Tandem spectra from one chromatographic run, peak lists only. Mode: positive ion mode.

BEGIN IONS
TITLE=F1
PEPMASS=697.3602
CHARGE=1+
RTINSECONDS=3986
323.2815 999
680.1790 969
339.9689 275
305.2846 144
678.7098 78
573.6210 71
599.6317 57
311.2981 49
END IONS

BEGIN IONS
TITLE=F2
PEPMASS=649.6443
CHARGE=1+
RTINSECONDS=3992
393.3667 999
375.3596 738
337.2907 584
631.6285 506
239.1538 466
297.2432 465
197.0969 344
183.1061 319
253.1266 317
211.1313 316
155.1444 303
169.0957 297
267.2323 258
225.1495 246
END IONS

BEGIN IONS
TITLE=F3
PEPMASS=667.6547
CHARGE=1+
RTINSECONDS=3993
649.6036 999
611.4860 570
544.5129 494
543.5100 305
659.1043 265
311.3459 198
610.4510 196
313.3422 185
650.4306 139
283.2373 122
547.3411 114
615.5007 112
621.5903 85
244.2215 81
END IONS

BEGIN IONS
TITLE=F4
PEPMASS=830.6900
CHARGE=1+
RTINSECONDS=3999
184.0008 999
689.6834 445
573.4797 197
574.5840 195
813.7664 134
812.7793 121
668.6989 101
771.4854 84
602.5633 77
811.7602 65
601.5397 53
482.5582 40
631.5640 31
483.4592 30
END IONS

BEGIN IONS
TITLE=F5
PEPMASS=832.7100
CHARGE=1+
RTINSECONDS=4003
184.0030 999
706.5576 108
561.4861 91
815.7031 83
577.5416 75
773.4847 64
691.7011 54
184.9964 50
547.4572 38
575.5031 36
563.4650 35
647.6506 31
745.5874 30
END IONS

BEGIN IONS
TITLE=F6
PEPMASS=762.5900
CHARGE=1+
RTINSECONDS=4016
184.0074 999
577.5156 253
184.9912 242
186.0139 98
378.2805 32
744.6104 30
END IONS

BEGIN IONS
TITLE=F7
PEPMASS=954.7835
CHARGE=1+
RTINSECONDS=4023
937.7670 999
609.5171 980
697.5587 960
672.4931 563
671.5694 379
626.6179 352
673.6153 214
625.6179 195
352.2242 74
630.6068 71
607.6550 69
698.5457 66
606.5936 65
654.6442 61
END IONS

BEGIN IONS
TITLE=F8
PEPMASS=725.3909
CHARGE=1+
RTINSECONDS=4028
364.2203 999
365.2273 894
351.2784 727
666.5019 603
708.3210 510
707.4225 422
362.2333 283
361.2184 278
333.3263 174
339.9561 159
627.5475 78
601.5225 74
682.5181 72
681.7560 41
END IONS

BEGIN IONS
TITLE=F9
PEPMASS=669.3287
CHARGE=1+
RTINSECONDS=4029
652.1381 999
295.2608 595
339.9979 231
650.7348 211
311.3404 63
283.3493 60
277.2495 57
545.5869 41
544.6113 35
END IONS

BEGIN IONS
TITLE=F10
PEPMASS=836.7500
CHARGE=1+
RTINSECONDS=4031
651.5409 999
565.5439 865
563.5375 805
564.5306 646
537.4914 576
551.5300 544
550.5243 500
562.5131 474
819.7867 405
579.5775 400
536.5094 347
577.5510 341
578.5611 318
778.6358 293
END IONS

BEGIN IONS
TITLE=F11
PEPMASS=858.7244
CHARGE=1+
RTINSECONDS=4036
183.9864 999
576.5173 174
575.4982 168
603.5602 133
604.5603 93
282.9648 93
840.8098 59
577.5184 57
841.7802 51
599.5876 45
839.8602 43
184.9049 39
594.4982 35
771.4849 31
END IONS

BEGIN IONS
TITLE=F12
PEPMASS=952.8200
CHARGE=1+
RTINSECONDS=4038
935.8493 999
653.5664 371
652.5775 323
604.5714 205
605.5590 204
651.6130 77
603.5856 69
917.8116 50
END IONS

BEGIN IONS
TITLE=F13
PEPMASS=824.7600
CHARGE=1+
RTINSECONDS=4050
579.5364 999
551.5295 933
524.5204 869
525.5157 837
550.5350 755
578.5607 747
523.5045 293
807.7897 244
549.5231 225
577.5726 193
552.5238 56
553.5397 47
580.1777 45
END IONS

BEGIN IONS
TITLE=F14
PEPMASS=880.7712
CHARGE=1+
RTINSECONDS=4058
184.0721 999
576.5022 431
598.4836 429
597.4778 218
626.5162 209
575.4976 205
604.5318 151
578.5126 75
625.5132 69
602.5140 57
95.0844 55
492.7974 54
858.5201 54
603.5367 53
END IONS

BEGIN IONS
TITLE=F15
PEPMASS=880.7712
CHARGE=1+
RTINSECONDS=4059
880.7689 999
535.5125 818
863.7750 403
597.5049 401
598.4999 371
625.5246 193
626.5280 179
623.5093 158
609.5328 110
599.5159 81
821.6691 59
621.5578 56
624.5106 49
600.5909 43
END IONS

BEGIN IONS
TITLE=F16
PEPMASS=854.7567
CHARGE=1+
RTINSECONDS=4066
509.5294 999
597.5394 483
571.5219 407
837.7908 402
599.5476 310
572.5237 195
598.5407 159
600.5514 157
609.5686 150
625.5757 64
311.2324 51
573.4977 44
595.5344 41
510.1339 38
END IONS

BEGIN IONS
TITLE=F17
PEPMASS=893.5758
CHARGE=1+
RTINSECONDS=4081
519.5334 999
501.5253 659
611.5737 267
625.5519 124
339.9766 91
876.6567 71
876.0120 58
636.6498 50
638.6557 47
562.6046 41
639.6257 33
762.7098 30
END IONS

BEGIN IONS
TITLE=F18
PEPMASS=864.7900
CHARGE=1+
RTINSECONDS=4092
565.5546 999
564.5729 967
579.5766 635
591.5662 586
578.5795 564
847.8152 509
590.5882 438
563.5641 302
605.5839 219
577.5756 213
604.5906 147
589.5864 125
551.5512 120
550.5405 113
END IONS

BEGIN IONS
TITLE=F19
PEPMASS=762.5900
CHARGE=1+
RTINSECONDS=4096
184.0067 999
577.5441 255
185.0123 230
185.9937 93
378.2651 31
END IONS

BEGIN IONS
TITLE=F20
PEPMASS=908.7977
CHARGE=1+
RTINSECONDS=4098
184.0720 999
283.0175 193
869.7889 107
491.1384 71
375.8083 70
883.7468 67
188.9024 66
230.7898 66
323.2256 65
191.9609 64
603.8079 63
880.0776 63
153.1220 62
329.8845 60
END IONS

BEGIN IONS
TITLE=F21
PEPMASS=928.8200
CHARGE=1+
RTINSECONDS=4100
911.8201 999
578.4983 159
629.5577 154
579.5287 150
655.5634 146
628.5346 126
654.5627 107
627.5244 56
893.8149 55
577.5011 54
911.0240 31
605.5264 30
END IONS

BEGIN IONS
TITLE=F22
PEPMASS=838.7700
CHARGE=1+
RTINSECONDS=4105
565.5530 999
564.5434 783
538.5242 493
539.5112 468
579.5480 405
578.5580 326
553.5338 311
552.5344 293
563.5449 244
551.5411 238
593.5543 216
821.7967 212
537.5318 182
653.5891 146
END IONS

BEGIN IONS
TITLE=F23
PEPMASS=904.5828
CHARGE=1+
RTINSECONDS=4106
605.5621 999
604.5601 607
887.8404 444
603.5484 363
577.5421 83
631.5531 55
606.6799 37
768.5355 36
630.6376 30
648.5759 30
END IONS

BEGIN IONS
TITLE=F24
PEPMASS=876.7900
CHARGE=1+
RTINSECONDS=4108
577.5468 999
603.5786 528
859.7983 416
602.5640 129
605.5854 103
576.5539 92
579.5573 79
575.5425 78
591.5399 77
578.5334 72
552.5182 72
841.8201 68
551.5463 62
553.5215 59
END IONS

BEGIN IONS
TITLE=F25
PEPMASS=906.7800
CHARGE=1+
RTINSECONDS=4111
906.7668 999
649.5127 706
650.5350 267
606.6483 248
605.5544 198
623.5433 193
889.8453 185
607.5855 163
574.5449 82
604.5325 79
625.4731 70
622.6479 69
624.5145 63
621.5302 58
END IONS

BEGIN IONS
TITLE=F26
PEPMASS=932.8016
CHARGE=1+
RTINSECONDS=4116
932.8039 999
649.5978 246
676.5643 109
650.6183 97
648.5737 69
287.0752 65
628.6508 63
600.6022 61
675.5808 54
915.8712 53
599.5212 47
673.6459 37
647.5395 25
603.6216 24
END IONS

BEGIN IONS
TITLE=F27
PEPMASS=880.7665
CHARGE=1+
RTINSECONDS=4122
623.5335 999
599.5490 585
625.5385 265
580.5615 205
579.5652 181
863.8534 131
581.5522 129
595.5015 97
577.5695 82
607.5605 80
606.5891 79
240.2137 67
578.5677 60
605.6468 53
END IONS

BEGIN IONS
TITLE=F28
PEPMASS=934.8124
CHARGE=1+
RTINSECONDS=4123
934.8143 999
917.8163 746
589.5753 515
651.6207 244
674.6284 235
675.6624 199
652.5568 159
635.5820 146
649.5887 118
283.0522 95
650.5703 77
916.7258 75
626.6708 56
590.1956 50
END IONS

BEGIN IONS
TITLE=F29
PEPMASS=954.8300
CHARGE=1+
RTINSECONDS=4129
937.8611 999
653.5679 212
606.5715 201
655.5952 194
607.5710 184
654.5797 145
652.5687 138
605.5815 63
651.7151 42
919.9031 41
END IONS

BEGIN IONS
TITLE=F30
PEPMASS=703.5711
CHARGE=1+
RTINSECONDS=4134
184.0077 999
685.6095 181
364.2474 168
365.2456 152
340.2267 60
339.3297 47
END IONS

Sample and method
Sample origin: Homo sapiens
Acquired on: LTQ Orbitrap Velos
Preparation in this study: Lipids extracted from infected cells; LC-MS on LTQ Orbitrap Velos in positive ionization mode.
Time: 60 h post-infection
Method: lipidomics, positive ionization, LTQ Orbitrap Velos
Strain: 2B4
Material: cells
Dose: MOI 5
Treatment: icSARS-CoV delta ORF6 mutant infection
Project: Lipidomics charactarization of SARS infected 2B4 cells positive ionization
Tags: proteomics
